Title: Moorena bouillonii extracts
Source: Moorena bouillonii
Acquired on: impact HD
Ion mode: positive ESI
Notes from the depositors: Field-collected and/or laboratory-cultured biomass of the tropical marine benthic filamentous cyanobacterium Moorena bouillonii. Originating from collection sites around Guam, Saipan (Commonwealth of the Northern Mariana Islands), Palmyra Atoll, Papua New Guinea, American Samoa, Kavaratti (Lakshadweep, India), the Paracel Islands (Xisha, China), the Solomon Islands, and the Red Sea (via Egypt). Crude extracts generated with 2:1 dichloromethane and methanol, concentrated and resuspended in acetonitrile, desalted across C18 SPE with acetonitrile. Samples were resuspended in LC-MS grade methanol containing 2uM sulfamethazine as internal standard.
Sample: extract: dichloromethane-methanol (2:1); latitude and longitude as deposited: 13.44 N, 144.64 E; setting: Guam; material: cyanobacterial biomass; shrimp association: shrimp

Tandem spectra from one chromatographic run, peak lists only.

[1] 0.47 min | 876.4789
164.0858	43
210.0957	25
289.1436	30
306.1604	22
307.1555	36
325.1658	31
377.2365	41
405.2325	38
458.2605	20
474.2924	52
502.2880	74
503.2911	24
623.3446	21
649.3602	100
650.3632	41
858.4684	39
859.4722	22
876.4786	34

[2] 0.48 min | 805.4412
150.0688	24
164.0861	39
178.1028	100
210.0954	16
238.1286	28
306.1594	14
373.2047	58
374.2078	15
377.2369	23
387.1846	18
391.2531	41
405.2329	39
419.2493	70
420.2513	19
568.3008	19
596.3323	35
597.3351	15
805.4429	22

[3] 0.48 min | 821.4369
150.0688	78
178.1025	100
179.0503	69
240.1083	20
346.1923	49
373.2036	18
387.1837	14
389.1976	15
391.2516	27
392.2551	14
407.2484	57
408.2524	16
419.2482	34
435.2443	76
436.2483	17
551.2737	43
552.2792	26
821.4370	46

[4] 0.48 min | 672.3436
100.0829	57
128.0820	9
146.0943	8
155.0418	6
156.0798	13
176.0873	10
192.0834	31
220.0805	16
224.1479	8
233.1131	11
242.1606	7
282.1512	9
301.1812	7
319.1922	8
347.1881	100
348.1909	23
474.2926	56
475.2956	17

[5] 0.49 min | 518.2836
100.0831	100
121.0394	15
128.0828	23
135.0566	11
146.0943	45
156.0799	21
164.0877	19
174.0696	10
176.0873	31
192.0840	16
202.0672	9
233.1129	24
242.1629	10
301.1811	12
303.1939	10
347.1881	75
348.1918	25
474.2922	29

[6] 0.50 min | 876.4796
164.0854	58
210.0955	30
245.1138	20
289.1431	32
306.1590	24
307.1554	46
325.1661	35
377.2364	38
405.2324	41
458.2603	24
474.2918	63
502.2883	90
503.2919	27
649.3594	100
650.3624	44
858.4683	42
859.4714	23
876.4779	33

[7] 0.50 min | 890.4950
178.1024	89
179.1062	11
210.0950	12
320.1757	10
325.1660	17
391.2524	73
392.2559	20
419.2488	32
440.2504	16
458.2236	55
566.3227	21
637.3596	21
663.3755	100
664.3796	46
665.3816	11
872.4841	18
873.4874	12
890.4941	27

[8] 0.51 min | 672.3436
100.0828	58
128.0815	9
146.0947	9
155.0421	7
156.0795	13
164.0849	6
176.0866	10
192.0831	31
220.0806	18
233.1125	11
242.1600	7
282.1507	10
301.1793	7
319.1914	9
347.1882	100
348.1913	24
474.2924	52
475.2959	15

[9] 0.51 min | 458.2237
140.9916	12
155.0095	7
173.0211	19
196.0239	8
214.0368	9
240.1069	3
272.1851	5
290.1944	2
308.1646	100
309.1673	19
310.1616	36
311.1653	4
426.1964	25
427.2013	6
428.1918	9
458.2231	71

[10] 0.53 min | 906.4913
161.0379	17
178.1025	60
179.0509	71
240.1088	34
307.1550	25
325.1672	27
346.1927	16
374.1883	16
391.2537	21
407.2483	31
414.2344	16
419.2490	24
435.2436	44
592.3010	23
827.4263	23
828.4319	15
845.4371	24
906.4907	100

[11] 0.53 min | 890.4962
178.1028	89
179.1057	11
210.0952	11
320.1752	11
325.1667	17
391.2527	72
392.2556	19
419.2480	33
440.2512	13
458.2251	32
566.3228	24
637.3615	20
663.3762	100
664.3795	47
665.3821	10
872.4852	18
873.4879	10
890.4953	23

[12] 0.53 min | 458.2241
107.0577	3
140.9920	16
155.0099	6
173.0221	19
178.0114	4
196.0246	17
197.0260	4
200.0207	4
214.0360	25
272.1859	6
308.1648	100
309.1684	19
310.1618	28
311.1638	4
426.1972	26
427.1985	6
428.1931	8
458.2232	71

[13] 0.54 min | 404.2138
93.0396	13
107.0573	65
109.0738	46
114.0645	14
121.0749	100
123.0910	28
128.0828	22
135.0918	38
149.1106	9
159.0959	10
161.1103	39
163.0904	25
163.1271	34
177.1087	12
191.1609	25
201.1460	21
219.1574	52
250.2021	19

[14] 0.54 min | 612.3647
134.0716	100
135.0747	8
148.0892	11
150.0682	21
165.0333	8
180.0812	9
196.0785	40
197.0817	4
238.1285	59
239.1309	10
276.1462	32
277.1501	8
347.2245	38
348.2266	9
373.2047	5
375.2198	29
376.2209	7
612.3627	7

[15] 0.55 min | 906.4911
161.0376	19
178.1030	67
179.0508	78
210.0954	19
240.1086	36
307.1547	23
325.1667	28
346.1932	20
374.1898	16
391.2533	24
407.2476	30
419.2482	29
435.2441	42
592.3025	20
827.4266	20
828.4285	17
845.4368	23
906.4907	100

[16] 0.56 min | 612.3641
134.0718	100
135.0753	9
148.0890	9
150.0685	23
151.0711	4
161.0367	5
165.0329	12
179.0501	17
180.0826	10
196.0781	47
238.1287	71
239.1314	8
276.1472	34
277.1514	8
347.2244	53
348.2263	7
375.2210	33
376.2252	11

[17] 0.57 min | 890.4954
100.0824	20
164.0856	35
178.1033	91
238.1281	26
325.1675	19
377.2363	17
391.2533	73
392.2576	17
405.2330	36
419.2481	30
440.2499	19
566.3254	17
635.3440	27
637.3563	18
663.3779	100
664.3802	29
872.4899	27
890.4929	52

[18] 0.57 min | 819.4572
150.0690	56
164.0857	38
178.1026	51
238.1294	33
306.1603	25
373.2049	73
374.2089	16
377.2352	50
378.2374	10
391.2502	21
405.2318	100
406.2349	29
415.2192	26
419.2468	23
554.3187	10
582.3152	88
583.3211	33
819.4578	19

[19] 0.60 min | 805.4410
88.0448	9
164.0859	65
165.0888	8
194.0627	9
222.0601	9
238.1286	5
277.1786	24
305.1755	11
326.1288	20
327.1323	5
376.2160	19
386.1903	11
420.2439	7
483.2449	14
501.2564	100
502.2605	31
503.2625	7
805.4417	17

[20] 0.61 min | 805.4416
88.0448	12
150.0686	6
164.0859	76
165.0889	9
194.0623	12
222.0600	11
238.1284	8
277.1786	25
305.1753	11
326.1292	22
376.2156	19
386.1900	12
420.2438	7
483.2450	14
501.2565	100
502.2598	31
503.2625	6
805.4402	16

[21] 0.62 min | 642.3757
131.0239	14
132.0302	5
148.0892	32
149.0372	9
150.0686	16
164.0845	6
168.1178	6
192.0826	9
196.0786	22
210.0952	100
211.0992	15
238.1289	53
239.1320	8
306.1589	6
377.2357	37
378.2395	9
405.2324	25
642.3735	28

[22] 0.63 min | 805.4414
88.0447	14
164.0857	87
165.0891	10
194.0627	12
222.0598	12
238.1289	9
277.1788	27
298.1334	6
305.1750	13
326.1293	25
376.2153	18
386.1891	13
420.2445	8
483.2460	13
501.2563	100
502.2599	33
503.2631	6
805.4408	16

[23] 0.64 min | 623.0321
148.0892	21
289.9328	6
290.9169	4
331.9445	10
351.9503	7
361.2408	6
389.2370	5
393.9641	17
413.9707	12
415.9666	12
455.9836	16
457.9787	5
475.9907	17
477.9855	31
540.0041	88
541.0061	9
558.0156	29
623.0312	100

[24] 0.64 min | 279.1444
119.0592	9
131.0583	8
193.1009	77
194.1052	7
195.1085	5
202.0614	7
279.1440	100

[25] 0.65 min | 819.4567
88.0443	2
178.1025	100
179.1059	12
194.0621	3
291.1945	3
319.1912	4
326.1292	6
386.1887	3
390.2323	3
483.2460	3
501.2566	27
502.2596	10
819.4582	11

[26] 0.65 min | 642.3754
131.0243	23
148.0884	45
149.0368	13
150.0682	17
188.0184	9
192.0822	11
196.0240	22
196.0798	25
210.0960	100
211.0978	10
214.0357	13
238.1292	64
279.1458	10
306.1589	8
377.2355	41
378.2416	14
405.2336	31
642.3769	33

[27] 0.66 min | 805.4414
88.0445	18
150.0685	7
164.0856	98
165.0893	10
194.0625	13
222.0597	12
238.1289	9
277.1782	30
305.1752	13
326.1281	28
376.2159	22
386.1889	14
420.2437	7
483.2450	14
501.2565	100
502.2608	36
503.2622	7
805.4400	17

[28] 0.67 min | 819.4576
88.0447	3
178.1028	100
179.1059	13
194.0628	2
222.0602	2
291.1958	4
319.1918	4
326.1296	6
386.1886	3
390.2322	4
483.2438	4
501.2565	31
502.2598	10
819.4573	10

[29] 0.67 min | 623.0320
148.0890	5
289.9308	6
290.9162	4
331.9445	8
351.9510	7
353.9469	4
373.9559	4
393.9634	16
413.9709	10
415.9662	9
455.9836	15
457.9797	5
475.9898	15
477.9854	30
540.0038	81
541.0072	9
558.0151	25
623.0316	100

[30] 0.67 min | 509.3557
100.0825	7
113.0323	11
126.0656	4
144.0783	16
145.0808	2
146.0936	7
252.1822	3
366.2554	3
379.2867	3
382.2513	35
383.2556	8
397.2989	2
423.1813	3
424.1871	2
459.3173	3
477.3302	5
478.3327	2
509.3552	100

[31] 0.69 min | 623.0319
287.9356	5
289.9322	6
290.9162	4
331.9451	12
333.9414	4
351.9507	8
353.9467	5
393.9639	22
413.9711	13
415.9671	13
455.9823	19
457.9815	6
475.9899	19
477.9855	36
540.0045	93
541.0055	10
558.0152	29
623.0319	100

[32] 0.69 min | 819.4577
88.0450	2
178.1026	100
179.1063	11
194.0627	3
222.0602	2
291.1946	4
319.1919	4
326.1291	6
386.1896	3
390.2313	3
483.2456	3
501.2565	30
502.2605	9
819.4559	11

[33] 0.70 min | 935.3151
100.0829	100
101.0861	6
214.0380	2
327.2167	2
591.0781	2
899.3371	36
900.3410	16
901.3337	17
902.3394	6
903.3358	2
935.3140	40

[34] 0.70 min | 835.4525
161.0378	13
178.1028	100
179.1057	12
194.0988	4
222.0965	16
274.1314	7
326.1293	8
386.1873	4
483.2452	11
501.2569	25
502.2599	9
643.2983	4
756.3879	4
757.3893	3
774.3979	15
775.4031	10
776.4042	3
835.4533	27

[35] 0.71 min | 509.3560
100.0820	8
113.0321	14
126.0658	5
144.0787	20
145.0818	3
146.0941	7
168.0813	2
203.1232	2
252.1820	2
366.2555	3
379.2881	3
382.2516	39
383.2547	8
384.2672	2
459.3180	3
477.3269	5
478.3321	2
509.3553	100

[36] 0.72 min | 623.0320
269.9239	4
289.9319	7
291.9275	4
331.9437	12
333.9403	5
351.9518	8
353.9464	4
393.9644	19
413.9719	13
415.9669	13
455.9843	20
457.9785	7
475.9901	20
477.9861	35
540.0046	93
541.0081	11
558.0150	31
623.0316	100

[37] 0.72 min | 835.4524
161.0381	13
178.1025	100
179.1058	13
222.0966	18
274.1304	7
326.1289	10
335.1863	4
368.1796	4
386.1898	4
483.2455	10
484.2479	4
501.2573	26
502.2588	9
643.3052	5
756.3860	5
774.3989	18
775.4032	9
835.4518	31

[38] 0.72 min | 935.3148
100.0830	100
101.0859	7
214.0373	2
327.2198	2
555.0990	2
591.0783	2
827.2805	2
899.3371	37
900.3428	17
901.3348	17
902.3390	6
935.3141	38

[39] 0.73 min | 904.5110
164.0854	33
238.1282	19
289.1434	22
307.1556	30
353.1992	31
377.2365	24
405.2337	30
458.2596	20
474.2927	53
502.2875	83
503.2915	22
621.3661	19
623.3438	20
649.3602	100
650.3629	41
886.4982	33
887.5071	17
904.5096	27

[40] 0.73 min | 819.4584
178.1026	100
179.1048	10
194.0612	3
291.1970	3
319.1929	4
326.1293	5
390.2332	2
501.2567	23
502.2595	9
819.4591	10

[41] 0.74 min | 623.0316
269.9231	5
289.9307	6
290.9165	4
291.9260	4
331.9445	12
351.9517	9
393.9641	23
413.9708	12
415.9673	14
455.9831	21
457.9785	7
475.9907	22
477.9856	38
540.0040	95
541.0069	10
558.0150	32
559.0181	4
623.0315	100

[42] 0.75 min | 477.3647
100.0828	2
136.0513	5
146.0948	2
153.0796	1
168.0810	7
185.1091	5
203.1265	1
234.1702	3
262.1667	4
321.2068	4
341.2338	1
343.1898	1
350.2607	50
351.2638	12
352.2675	2
363.2941	2
477.3651	100

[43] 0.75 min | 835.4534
88.0456	4
161.0385	13
178.1027	100
179.1057	11
194.0994	5
222.0605	3
222.0965	17
274.1302	4
326.1291	9
335.1876	5
483.2428	9
484.2505	4
501.2568	19
502.2590	7
643.3054	6
774.4009	16
775.4042	8
835.4504	25

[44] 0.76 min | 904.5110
164.0860	32
238.1281	19
289.1433	27
307.1562	17
353.1965	26
377.2363	23
405.2322	25
458.2602	22
474.2932	49
475.2956	15
502.2869	73
503.2919	28
623.3429	24
649.3606	100
650.3627	41
886.5018	31
887.5024	23
904.5093	28

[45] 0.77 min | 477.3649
136.0510	2
146.0942	1
168.0812	2
185.1097	1
234.1700	2
262.1667	3
350.2605	62
351.2639	16
352.2665	2
363.2931	3
433.3747	2
477.3648	100

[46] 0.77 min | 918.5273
178.1028	60
179.1063	7
238.1284	10
320.1754	12
353.1987	15
391.2521	61
392.2566	12
419.2498	22
440.2492	12
566.3212	18
637.3597	19
638.3623	9
663.3752	100
664.3798	44
665.3817	11
900.5166	17
901.5223	8
918.5267	20

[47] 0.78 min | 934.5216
100.0831	27
178.1028	60
179.0508	53
240.1071	27
335.1858	17
353.1989	19
374.1888	17
391.2504	25
407.2465	25
419.2493	22
435.2444	40
592.3030	21
637.3327	14
679.3727	14
693.3851	17
855.4586	24
873.4681	20
934.5221	100

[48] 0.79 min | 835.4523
88.0451	9
161.0387	13
178.1020	100
179.1056	10
194.0982	6
222.0969	16
326.1301	7
405.2287	5
410.1994	5
442.2278	6
483.2462	8
501.2594	21
502.2619	7
643.3038	8
756.3881	5
774.3953	16
775.4003	11
835.4497	26

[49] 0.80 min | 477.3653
100.0828	1
136.0511	2
168.0813	2
234.1705	2
262.1668	3
321.2076	2
350.2608	67
351.2639	17
352.2668	2
363.2933	3
433.3734	2
477.3649	100

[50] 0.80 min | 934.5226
161.0383	17
178.1025	59
179.0502	57
240.1084	34
244.1055	17
335.1914	17
353.1988	29
391.2524	24
407.2494	30
419.2498	34
435.2435	41
566.3206	19
592.3010	20
693.3870	18
855.4589	20
856.4663	16
873.4653	27
934.5226	100

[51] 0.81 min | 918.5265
178.1032	75
179.1054	9
238.1308	9
320.1768	8
353.1972	19
391.2529	74
392.2573	24
419.2484	21
440.2494	17
566.3220	20
637.3598	17
638.3654	10
663.3754	100
664.3793	41
665.3774	9
900.5179	20
901.5214	9
918.5217	16

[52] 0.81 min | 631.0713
214.0359	3
278.0329	2
394.0443	4
466.1021	24
467.1062	5
468.0992	8
523.0356	2
595.0939	100
596.0964	28
597.0920	38
598.0936	7
631.0713	6

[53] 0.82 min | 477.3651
109.0733	3
136.0513	19
137.0550	2
153.0800	5
168.0809	35
169.0847	4
185.1091	22
186.1123	3
262.1665	3
321.2069	13
322.2100	3
339.2184	15
340.2213	3
350.2606	69
351.2636	17
352.2670	2
363.2937	3
477.3650	100

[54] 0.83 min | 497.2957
343.1903	14
344.1936	3
359.1857	1
361.2022	17
362.2051	3
495.2798	4
497.2951	100

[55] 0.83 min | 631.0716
214.0368	3
278.0326	3
385.0441	2
394.0456	3
466.1025	25
467.1064	7
468.1010	8
523.0338	2
551.0987	3
595.0934	100
596.0967	29
597.0922	41
598.0941	8
631.0696	8

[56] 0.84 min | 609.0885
107.0574	6
153.9726	6
171.9860	32
178.0117	5
189.9967	9
196.0245	40
197.0280	4
207.0161	5
214.0365	100
215.0394	8
238.0387	11
312.9844	7
367.0336	41
368.0354	7
385.0450	38
386.0469	6
591.0763	4
609.0898	4

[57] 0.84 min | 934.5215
120.0550	17
161.0390	28
178.1018	56
179.0509	53
238.1276	19
240.1099	30
244.1053	29
391.2538	23
407.2473	29
414.2310	19
419.2480	35
435.2430	53
497.2906	38
592.3094	19
693.3931	17
855.4614	19
873.4714	25
934.5206	100

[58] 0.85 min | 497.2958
341.1754	1
343.1906	17
344.1935	4
359.1847	1
361.2018	19
362.2050	4
363.2093	1
495.2792	4
497.2954	100

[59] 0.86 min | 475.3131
100.0823	2
109.0732	9
127.0868	6
136.0513	55
137.0544	6
153.0795	13
168.0810	100
169.0842	12
185.1092	64
186.1123	8
262.1664	3
321.2068	43
322.2105	9
339.2187	39
340.2217	10
350.2607	58
351.2645	9
363.2926	3

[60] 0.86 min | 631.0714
214.0349	2
367.0299	2
385.0431	2
394.0406	4
466.1014	24
467.1076	4
468.0999	6
523.0335	2
551.1021	3
595.0936	100
596.0964	29
597.0909	36
598.0950	9
599.0966	2
631.0711	6

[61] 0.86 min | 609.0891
107.0578	5
153.9737	9
171.0374	5
171.9857	36
178.0108	7
189.9978	11
196.0246	44
214.0361	100
215.0397	10
238.0388	11
312.9846	6
367.0341	42
368.0345	5
369.0328	4
385.0452	36
386.0480	8
591.0762	4
609.0895	4

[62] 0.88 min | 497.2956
341.1735	1
343.1905	16
344.1948	3
345.1993	1
359.1861	1
361.2022	20
362.2052	4
495.2790	5
497.2954	100

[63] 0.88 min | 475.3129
108.0530	2
109.0730	9
127.0865	6
136.0512	56
137.0547	5
153.0795	15
168.0809	100
169.0838	11
185.1092	66
186.1123	10
289.1787	3
307.1919	2
321.2072	40
322.2095	8
339.2190	51
340.2216	11
350.2609	25
351.2650	5

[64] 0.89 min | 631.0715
100.0810	3
214.0363	4
278.0306	4
341.1431	3
377.1049	3
394.0449	4
407.0256	3
466.1029	31
467.1020	5
468.1000	6
515.2639	4
551.1039	3
595.0947	100
596.1000	34
597.0932	38
598.0990	9
611.0854	4
631.0667	4

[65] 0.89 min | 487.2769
108.0536	7
136.0513	100
137.0560	8
149.0368	7
152.0487	12
153.0821	6
166.0658	10
168.0805	99
169.0836	8
185.1083	33
195.0951	21
235.0925	5
249.1100	5
267.1205	59
268.1218	10
321.2089	11
351.1808	7
355.1553	14

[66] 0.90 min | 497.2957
341.1756	1
342.1606	1
343.1904	17
344.1940	4
345.1996	1
359.1861	1
361.2016	19
362.2048	4
494.2654	1
495.2794	7
497.2954	100

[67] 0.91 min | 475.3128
109.0732	8
127.0869	4
136.0511	54
137.0542	5
153.0800	14
166.0651	2
168.0811	100
169.0846	13
185.1090	61
186.1119	10
289.1790	2
321.2067	33
322.2109	9
337.2024	3
339.2184	42
340.2212	11
350.2610	23
351.2652	4

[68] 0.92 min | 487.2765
105.0415	9
108.0523	7
125.0696	6
133.0417	6
136.0514	99
137.0544	7
165.0801	7
166.0646	11
168.0810	100
169.0843	7
185.1097	42
195.0938	23
235.0918	9
267.1206	76
268.1243	12
341.1745	26
351.1810	11
355.1540	15

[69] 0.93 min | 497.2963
107.0578	1
146.0945	1
164.0856	1
239.0981	1
341.1750	2
342.1570	2
343.1918	17
344.1942	26
345.1982	8
346.1981	1
359.1892	2
360.1767	1
361.2027	24
362.2065	5
494.2682	4
495.2798	10
497.2958	100

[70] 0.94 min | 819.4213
150.0688	67
151.0723	9
192.0829	64
193.0862	10
210.0953	14
220.0804	85
221.0838	12
334.1562	43
335.1599	9
377.2369	39
378.2406	11
387.1842	18
405.2329	100
406.2357	30
433.2281	48
434.2317	11
610.3116	77
611.3149	29

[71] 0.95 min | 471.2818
109.0722	3
136.0511	54
137.0544	5
151.0517	12
153.0797	10
166.0664	2
168.0806	100
169.0843	10
185.1090	51
186.1111	3
319.1944	4
321.2073	40
322.2092	7
339.2176	6
453.2669	2

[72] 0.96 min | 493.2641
341.1740	8
343.1899	100
344.1942	22
345.1995	3
361.2006	3
491.2484	6
493.2636	9

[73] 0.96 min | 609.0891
107.0571	5
141.9713	3
143.0376	3
150.0141	4
153.9732	4
159.9846	3
162.0703	4
171.9858	20
178.0116	13
190.0678	3
192.0822	2
196.0241	100
197.0268	11
198.0225	4
207.0160	5
209.0127	2
214.0365	65
215.0389	6

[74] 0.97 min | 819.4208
150.0681	74
164.0857	12
192.0832	77
210.0953	15
220.0803	85
221.0841	15
334.1546	49
335.1572	9
373.2035	9
377.2354	39
378.2421	11
387.1838	22
405.2322	100
406.2352	28
433.2275	54
434.2309	18
610.3115	79
611.3163	30
